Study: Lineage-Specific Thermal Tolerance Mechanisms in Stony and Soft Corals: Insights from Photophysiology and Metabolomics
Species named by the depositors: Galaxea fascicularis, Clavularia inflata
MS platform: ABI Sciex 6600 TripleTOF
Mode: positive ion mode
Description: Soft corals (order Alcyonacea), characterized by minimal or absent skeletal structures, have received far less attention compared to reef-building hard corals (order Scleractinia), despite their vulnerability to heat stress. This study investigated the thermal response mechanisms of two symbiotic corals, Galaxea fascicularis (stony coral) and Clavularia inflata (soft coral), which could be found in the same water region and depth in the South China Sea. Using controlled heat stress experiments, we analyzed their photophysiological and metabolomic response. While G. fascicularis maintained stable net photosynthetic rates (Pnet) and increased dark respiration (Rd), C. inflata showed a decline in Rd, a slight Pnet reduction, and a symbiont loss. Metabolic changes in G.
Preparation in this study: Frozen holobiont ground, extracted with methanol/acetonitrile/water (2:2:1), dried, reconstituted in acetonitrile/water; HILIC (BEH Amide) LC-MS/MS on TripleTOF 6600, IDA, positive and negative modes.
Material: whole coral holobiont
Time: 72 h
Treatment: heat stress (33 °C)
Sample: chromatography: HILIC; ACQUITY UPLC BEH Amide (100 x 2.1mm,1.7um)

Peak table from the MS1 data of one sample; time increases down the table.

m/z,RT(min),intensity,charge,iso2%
964.688,6.17,1.3e6,-,-
148.993,6.17,1.3e6,-,-
931.702,6.17,1.2e6,-,-
709.784,6.17,1.2e6,-,-
1036.691,6.17,1.2e6,-,-
754.248,6.17,1.2e6,2,-
924.187,6.17,1.1e6,-,-
1047.685,6.17,1.1e6,-,-
887.769,6.17,1.1e6,-,-
751.775,6.17,1.0e6,-,-
983.712,6.17,9.2e5,-,-
1037.670,6.17,9.1e5,-,-
919.729,6.17,9.0e5,-,-
1019.659,6.17,8.5e5,-,-
891.708,6.17,8.4e5,-,-
702.975,6.18,7.8e6,1,-
798.820,6.18,7.0e6,-,-
646.794,6.18,6.3e6,-,-
856.861,6.18,6.0e6,1,-
594.802,6.18,5.9e6,-,-
666.791,6.18,5.3e6,1,-
499.828,6.18,4.5e6,-,-
814.851,6.18,4.2e6,-,-
254.983,6.18,4.1e6,-,-
707.792,6.18,3.8e6,-,-
784.978,6.18,3.6e6,-,-
846.743,6.18,3.5e6,-,-
862.772,6.18,3.3e6,-,-
606.295,6.18,3.0e6,2,-
210.957,6.18,2.4e6,-,-
1034.711,6.18,2.1e6,-,-
872.892,6.18,2.0e6,-,-
911.704,6.18,2.0e6,-,-
742.968,6.18,2.0e6,-,-
785.240,6.18,1.9e6,-,-
560.826,6.18,1.9e6,-,-
704.837,6.18,1.9e6,-,-
700.278,6.18,1.7e6,-,-
773.757,6.18,1.6e6,-,-
888.712,6.18,1.4e6,-,-
